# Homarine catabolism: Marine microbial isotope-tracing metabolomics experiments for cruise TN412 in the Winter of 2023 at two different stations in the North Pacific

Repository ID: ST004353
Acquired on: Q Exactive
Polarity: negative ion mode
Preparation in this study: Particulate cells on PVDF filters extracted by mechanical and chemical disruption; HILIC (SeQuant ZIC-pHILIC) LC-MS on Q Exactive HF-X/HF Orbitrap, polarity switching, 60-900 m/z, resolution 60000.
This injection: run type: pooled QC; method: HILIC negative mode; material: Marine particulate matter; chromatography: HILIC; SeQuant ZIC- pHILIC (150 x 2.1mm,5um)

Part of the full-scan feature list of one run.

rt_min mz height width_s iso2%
0.08 116.927 2.3e7 3 -
0.08 61.987 1.5e7 4 -
0.08 83.024 1.1e7 3 -
0.08 68.013 9.1e6 3 -
0.08 65.013 4.9e6 3 -
0.08 122.035 4.4e6 3 -
0.08 107.035 3.7e6 3 -
0.08 98.024 3.5e6 3 -
0.08 80.964 2.6e6 3 -
0.08 82.029 2.5e6 3 -
0.08 86.024 2.5e6 3 -
0.08 96.008 2.3e6 3 -
0.08 96.959 2.3e6 8 -
0.08 75.008 1.7e6 3 -
0.08 145.051 1.5e6 4 -
0.08 138.030 1.2e6 3 -
0.08 114.019 1.1e6 3 -
0.08 72.992 1.0e6 4 -
0.08 131.035 1.0e6 3 -
0.08 140.046 9.2e5 3 -
0.08 110.024 8.5e5 5 -
0.08 72.008 7.2e5 4 -
0.08 100.001 6.5e5 6 -
0.09 82.953 7.0e6 3 -
0.09 94.979 3.3e6 4 -
0.09 84.950 2.7e6 3 -
0.09 74.024 1.2e6 4 -
0.11 73.016 2.7e6 4 -
0.13 88.039 1.8e7 4 -
0.14 122.967 7.2e6 58 -
0.14 100.984 3.9e6 48 -
0.14 144.975 1.5e6 34 -
0.14 184.967 9.5e5 42 -
0.14 314.900 6.1e5 25 -
0.14 96.987 5.9e5 30 -
0.16 206.950 1.4e6 28 -
0.16 140.977 1.2e6 31 -
0.16 312.914 1.0e6 22 -
0.16 272.922 7.3e5 38 -
0.17 347.886 5.2e6 27 -
0.17 268.925 2.0e6 38 -
0.17 824.726 1.2e6 20 -
0.17 632.793 7.1e5 6 -
0.19 228.932 1.6e7 40 -
0.19 400.868 1.3e7 31 2
0.19 162.959 1.3e7 48 -
0.19 294.904 1.1e7 37 -
0.19 334.896 9.2e6 37 3
0.19 367.882 4.5e6 27 -
0.19 440.861 3.6e6 33 -
0.19 612.797 3.0e6 23 -
0.19 506.832 2.6e6 28 -
0.19 546.825 1.4e6 28 -
0.19 718.762 9.6e5 21 -
0.19 579.810 8.0e5 20 -
0.19 255.233 5.9e5 415 -
0.21 188.939 9.9e6 48 -
0.21 559.814 1.1e6 22 -
0.21 665.779 9.0e5 20 -
0.22 120.056 1.2e6 40 -
0.24 133.051 9.0e5 10 -
0.25 82.040 1.8e6 10 -
0.25 105.045 1.2e6 40 -
0.25 145.051 1.1e6 13 -
0.25 107.043 1.0e6 14 -
0.25 130.040 8.9e5 12 -
0.27 84.950 8.3e5 17 -
0.32 166.957 2.2e6 66 -
0.38 61.995 6.0e6 626 -
0.38 80.011 1.5e6 76 -
0.41 145.983 8.2e5 58 -
0.42 82.040 1.5e6 9 -
0.58 61.987 3.2e6 17 -
0.66 80.964 7.1e5 18 -
0.76 94.979 8.0e5 25 -
0.80 80.964 5.9e5 74 -
0.88 157.051 6.5e5 57 -
0.88 124.051 5.9e5 59 -
0.90 82.040 1.8e6 22 -
0.90 81.045 1.1e6 52 -
0.94 105.045 1.1e6 14 -
0.94 121.051 9.8e5 94 -
0.94 133.051 9.0e5 85 -
0.94 130.040 8.8e5 27 -
0.94 118.040 7.6e5 40 -
0.94 76.987 7.4e5 6 -
0.97 131.035 8.7e5 71 -
1.00 94.979 8.1e5 4 -
1.05 120.056 1.3e6 22 -
1.13 94.979 8.0e5 42 -
1.21 136.051 7.5e5 31 -
1.33 61.987 2.5e6 26 -
1.43 247.170 5.8e5 11 -
1.52 82.040 1.8e6 68 -
1.52 81.045 1.1e6 37 -
1.54 92.024 1.6e6 129 -
1.54 105.045 1.1e6 58 -
1.54 223.020 8.0e5 5 -
1.54 130.040 7.9e5 37 -
1.54 136.051 7.7e5 30 -
1.54 134.035 6.6e5 25 -
1.55 61.987 2.5e6 25 -
1.60 209.095 6.4e5 7 -
1.63 157.123 2.0e6 6 -
1.66 122.035 6.9e5 52 -
1.73 143.107 7.8e5 11 -
1.81 159.084 9.5e5 9 -
1.81 94.979 7.9e5 6 -
1.86 80.011 7.3e5 24 -
1.95 207.012 8.3e5 6 5
1.96 61.987 2.6e6 25 -
1.96 81.045 9.0e5 11 -
2.07 80.011 6.3e5 5 -
2.08 81.045 1.0e6 10 -
2.10 134.035 7.2e5 22 -
2.17 115.075 1.2e6 5 -
2.19 105.045 1.0e6 30 -
2.19 121.051 1.0e6 36 -
2.19 136.051 7.4e5 15 -
2.19 80.011 6.0e5 10 -
2.23 91.021 5.6e6 5 -
2.23 74.990 6.7e5 5 -
2.26 61.987 2.2e6 6 -
2.28 135.044 6.8e5 4 -
2.31 101.060 6.0e5 5 -
2.36 212.075 3.6e7 604 4
2.37 80.964 6.5e5 24 -
2.42 76.987 6.7e5 7 -
2.45 82.029 7.4e5 22 -
2.45 80.964 6.8e5 7 -
2.45 122.035 5.7e5 14 -
2.54 61.987 2.4e6 9 -
2.55 80.964 5.9e5 83 -
2.58 81.045 1.0e6 18 -
2.60 105.045 1.3e6 11 -
2.60 121.051 9.8e5 8 -
2.60 130.040 9.6e5 54 -
2.60 136.051 8.6e5 16 -
2.60 118.040 7.7e5 128 -
2.61 61.987 2.4e6 7 -
2.74 123.055 7.5e5 183 -
2.80 82.040 1.9e6 69 -
2.80 92.024 1.5e6 17 -
2.80 136.051 8.1e5 42 -
2.84 61.987 2.4e6 18 -
3.03 105.045 1.2e6 31 -
3.03 130.040 9.9e5 25 -
3.03 82.029 7.6e5 14 -
3.03 121.029 6.1e5 22 -
3.12 121.028 6.5e5 5 -
3.16 100.984 8.9e5 21 -
3.23 121.029 7.4e5 7 -
3.26 92.024 1.3e6 25 -
3.26 81.045 1.1e6 20 -
3.27 121.051 8.7e5 5 -
3.30 81.045 9.2e5 8 -
3.32 61.987 2.3e6 6 -
3.45 61.987 2.5e6 12 -
3.47 81.045 8.9e5 5 -
3.50 82.040 1.4e6 12 -
3.50 105.045 1.1e6 40 -
3.50 130.040 9.9e5 30 -
3.50 136.051 8.0e5 30 -
3.52 131.035 9.5e5 85 -
3.52 122.035 7.0e5 28 -
3.62 100.984 7.8e5 37 -
3.73 61.987 2.5e6 9 -
3.81 81.045 9.0e5 10 -
3.81 122.035 6.0e5 19 -
3.99 61.987 2.6e6 9 -
4.00 248.973 1.6e7 509 -
4.00 121.051 1.4e6 11 -
4.00 111.055 7.3e5 160 -
4.02 82.040 2.2e6 17 8
4.02 92.024 1.7e6 111 -
4.02 68.013 1.3e6 24 -
4.02 105.045 1.2e6 59 -
4.02 107.043 1.2e6 148 -
4.02 136.051 9.9e5 17 -
4.02 133.051 9.9e5 19 -
4.02 123.055 9.7e5 17 -
4.02 130.040 9.6e5 12 -
4.02 118.040 8.7e5 19 -
4.02 134.035 8.3e5 37 -
4.02 110.035 7.9e5 43 -
4.02 122.035 7.6e5 40 -
4.02 124.051 7.0e5 38 -
4.24 61.987 2.5e6 10 -
4.28 80.964 5.9e5 56 -
4.34 81.045 1.2e6 17 -
4.39 61.987 2.5e6 7 -
4.50 100.984 6.4e5 4 -
4.51 130.040 1.0e6 113 -
4.51 131.035 9.3e5 71 -
4.51 123.055 7.8e5 30 -
4.51 76.987 6.6e5 7 -
4.53 121.051 1.1e6 28 -
4.53 81.045 1.0e6 6 -
4.53 136.051 8.6e5 61 -
4.53 134.035 7.7e5 23 -
4.59 61.987 2.4e6 19 -
4.59 61.017 6.2e5 6 -
4.62 100.984 7.2e5 47 -
4.76 82.029 7.9e5 24 -
4.80 134.035 6.2e5 12 -
4.94 80.964 6.0e5 15 -
4.95 81.045 1.0e6 21 -
5.02 121.051 1.1e6 20 -
5.02 82.029 8.3e5 7 -
5.02 134.046 6.6e5 11 -
5.06 61.987 2.5e6 17 -
5.14 82.029 9.4e5 13 -
5.21 120.056 1.5e6 203 -
5.21 105.045 1.2e6 40 -
5.21 81.045 1.1e6 13 -
5.21 118.040 8.9e5 24 -
5.21 123.055 8.1e5 44 -
5.21 134.035 7.2e5 17 -
5.23 134.046 8.8e5 16 -
5.27 95.024 6.3e5 77 -
5.32 80.964 6.0e5 16 -
5.43 100.984 6.4e5 47 -
5.44 81.045 8.2e5 8 -
5.50 118.040 6.3e5 13 -
5.52 126.904 1.4e6 11 -
5.52 82.029 8.7e5 15 -
5.53 122.967 7.5e5 54 -
5.67 81.045 1.3e6 16 -
5.67 122.035 7.8e5 36 -
5.67 95.024 6.4e5 51 -
5.70 61.987 4.5e7 15 1
5.70 118.040 7.0e5 8 -
5.72 105.045 1.1e6 10 -
5.72 82.029 9.3e5 17 -
5.73 146.965 1.1e6 16 -
5.84 92.024 1.6e6 96 -
5.84 105.045 9.7e5 6 -
5.96 118.040 7.5e5 27 -
5.98 81.045 9.5e5 11 -
5.98 122.035 6.0e5 36 -
6.11 71.013 9.4e5 35 -
6.11 100.984 6.2e5 7 -
6.23 61.987 3.3e6 7 -
6.23 82.029 7.1e5 13 -
6.23 100.984 6.6e5 11 -
6.33 81.045 9.2e5 14 -
6.40 82.029 7.9e5 7 -
6.42 118.040 1.1e6 14 -
6.44 61.987 3.4e6 6 -
6.44 81.045 1.2e6 15 -
6.44 105.045 1.2e6 41 -
6.44 130.040 9.3e5 26 -
6.44 122.967 7.6e5 31 -
6.44 135.067 7.1e5 4 -
6.48 82.029 9.9e5 8 -
6.62 106.040 2.3e7 43 2
6.62 107.035 8.6e6 7 -
6.62 109.040 4.6e6 9 -
6.62 61.987 4.6e6 18 -
6.62 91.029 3.7e6 43 -
6.62 145.051 2.4e6 7 5
6.62 120.056 2.0e6 9 8
6.62 134.035 1.9e6 6 -
6.62 105.045 1.6e6 5 -
6.62 131.035 1.5e6 8 30
6.62 163.062 1.4e6 7 -
6.62 130.040 1.3e6 8 7
6.62 123.055 1.2e6 9 -
6.62 150.066 9.8e5 9 -
6.62 100.984 9.2e5 23 -
6.62 175.062 8.9e5 7 -
6.62 90.009 8.6e5 8 -
6.62 108.056 7.4e5 7 -
6.62 162.066 7.3e5 7 20
6.62 189.078 6.4e5 6 -
6.62 138.066 6.4e5 9 -
6.62 172.062 6.1e5 7 -
6.64 132.056 3.6e6 7 -
6.64 82.040 2.8e6 33 -
6.64 121.051 2.6e6 7 -
6.64 118.040 1.4e6 7 5
6.64 66.009 1.3e6 8 -
6.64 136.051 1.2e6 9 -
6.64 122.035 1.0e6 6 -
6.64 147.067 1.0e6 7 -
6.64 135.067 8.3e5 6 -
6.64 95.024 7.7e5 39 -
6.64 173.083 5.8e5 7 -
6.81 82.029 7.9e5 15 -
6.82 81.045 9.0e5 13 -
6.95 89.023 3.3e6 30 -
7.10 81.045 1.3e6 14 -
7.10 105.045 1.3e6 27 -
7.10 82.029 1.0e6 10 -
7.10 122.035 9.7e5 32 -
7.10 111.055 6.6e5 61 -
7.11 121.051 1.9e6 21 -
7.11 100.984 6.3e5 24 -
7.35 107.035 8.8e6 5 -
7.35 61.987 3.1e6 17 -
7.35 121.051 2.9e6 5 -
7.35 118.040 2.0e6 5 -
7.35 133.051 1.9e6 5 -
7.35 134.035 1.8e6 5 -
7.35 148.051 1.6e6 5 -
7.35 105.045 1.6e6 18 -
7.35 81.045 1.5e6 8 5
7.35 157.051 1.4e6 5 -
7.35 68.013 1.4e6 102 -
7.35 171.067 1.4e6 5 -
7.35 66.009 1.3e6 5 -
7.35 147.067 1.3e6 5 9
7.35 122.035 1.3e6 5 -
7.35 159.067 1.1e6 5 -
7.35 175.062 1.1e6 5 -
7.35 135.067 9.0e5 5 -
7.35 186.078 8.5e5 5 -
7.35 82.029 8.4e5 31 -
7.35 146.071 7.8e5 5 -
7.35 177.078 7.8e5 5 -
7.35 100.984 7.6e5 31 -
7.35 108.019 7.0e5 5 -
7.35 149.046 6.5e5 5 -
7.35 172.062 6.4e5 5 -
7.35 144.056 6.2e5 5 -
7.35 173.083 6.1e5 5 -
7.53 105.045 9.5e5 23 -
7.56 130.040 7.1e5 21 -
7.64 61.987 2.3e6 6 -
7.72 61.987 2.3e6 6 -
7.76 166.054 1.7e6 505 -
7.78 100.984 6.8e5 82 -
7.81 82.040 1.2e6 18 -
7.81 122.967 5.8e5 23 -
7.84 130.040 8.6e5 5 -
7.86 82.029 8.2e5 21 -
7.86 81.045 8.1e5 28 -
7.96 61.987 2.4e6 14 -
8.05 61.987 2.5e6 7 -
8.11 82.040 1.4e6 7 -
8.11 121.051 1.1e6 45 -
8.13 61.987 2.6e6 19 -
8.13 105.045 9.9e5 22 -
8.13 136.051 7.8e5 26 -
8.13 80.964 7.0e5 63 -
8.16 128.034 1.6e6 18 -
8.16 82.029 8.2e5 14 -
8.17 124.990 8.7e6 21 1
8.33 76.987 1.0e6 7 -
8.38 120.056 1.4e6 31 -
8.38 82.040 1.4e6 14 -
8.38 121.051 1.3e6 40 -
8.38 105.045 1.1e6 13 -
8.38 131.035 1.1e6 16 -
8.38 81.045 9.2e5 51 -
8.38 133.051 9.0e5 63 -
8.38 136.051 8.8e5 8 -
8.38 122.035 7.9e5 32 -
8.43 82.029 9.4e5 25 -
8.47 61.017 7.1e5 11 -
8.55 105.045 8.9e5 11 -
8.58 61.987 2.3e6 12 -
8.64 61.987 2.2e6 4 -
8.64 120.056 9.4e5 6 -
8.76 105.045 9.7e5 11 -
8.78 75.008 6.9e5 16 -
8.87 82.040 1.1e6 14 -
8.87 136.051 8.5e5 53 -
8.90 94.979 3.6e6 393 -
8.93 120.056 1.2e6 18 -
8.93 105.045 1.0e6 10 -
8.94 61.987 2.7e6 16 -
9.10 105.045 1.0e6 9 -
9.11 120.056 1.2e6 9 -
9.17 105.045 1.2e6 20 -
9.17 130.040 1.0e6 72 -
9.23 184.822 8.6e5 28 -
9.23 180.826 8.5e5 28 -
9.25 61.987 1.4e6 16 -
9.37 182.824 1.6e6 28 -
9.37 264.737 1.4e6 11 41
9.37 262.739 1.4e6 13 -
9.40 80.916 4.2e7 22 -
9.40 78.918 3.5e7 22 -
9.40 62.996 4.9e6 624 -
9.40 142.916 3.2e6 26 -
9.40 140.918 2.9e6 26 -
9.42 61.996 6.6e5 611 -
9.43 155.001 1.7e6 11 -
9.45 68.013 1.3e6 113 -
9.45 134.035 9.1e5 86 -
9.45 107.024 6.4e5 9 -
9.47 92.024 1.4e6 10 -
9.47 82.040 1.4e6 32 -
9.47 136.051 1.0e6 13 -
9.47 121.051 9.8e5 57 -
9.47 131.035 9.7e5 50 -
9.47 130.040 9.5e5 30 -
9.47 82.029 9.4e5 35 -
9.47 122.035 7.5e5 47 -
